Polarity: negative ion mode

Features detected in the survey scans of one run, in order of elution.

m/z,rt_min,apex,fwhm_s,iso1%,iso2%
368.061,7.25,7.0e4,7,-,-
411.060,7.25,4.6e4,6,-,-
244.047,7.25,4.4e4,18,-,-
435.059,7.25,4.3e4,9,-,-
403.033,7.25,4.3e4,7,-,-
467.068,7.25,4.2e4,6,-,-
304.044,7.25,5.0e5,10,-,-
304.068,7.25,4.8e5,8,-,-
114.020,7.25,4.5e5,21,-,-
189.041,7.25,4.4e5,10,-,-
273.073,7.25,3.4e5,9,10,-
345.047,7.25,2.9e5,6,-,-
221.067,7.25,2.7e5,12,-,-
537.073,7.25,2.6e5,7,26,-
319.032,7.25,1.8e5,51,-,-
367.053,7.25,1.5e5,10,-,-
219.015,7.25,1.4e5,13,-,-
389.054,7.25,1.2e5,9,-,-
192.034,7.25,8.6e4,7,-,-
273.025,7.25,8.1e4,12,-,-
333.028,7.25,7.6e4,13,-,-
263.041,7.25,7.5e4,7,-,-
180.990,7.25,7.5e4,41,-,-
179.056,7.25,5.9e4,58,-,-
555.086,7.25,5.8e4,9,-,-
321.028,7.25,5.6e4,6,-,-
423.096,7.25,5.1e4,6,-,-
447.060,7.25,5.0e4,4,-,-
419.095,7.25,4.8e4,9,-,-
253.032,7.25,4.7e4,4,-,-
127.077,7.25,4.7e4,7,-,-
300.037,7.25,4.7e4,10,-,-
229.036,7.25,4.6e4,6,-,-
322.042,7.25,4.0e4,6,-,-
363.075,7.27,5.6e4,3,-,-
483.117,7.27,5.5e4,6,-,-
341.037,7.27,4.5e4,10,-,-
151.061,7.28,3.8e5,13,-,-
379.033,7.28,2.4e5,15,12,-
176.020,7.28,2.2e5,24,-,-
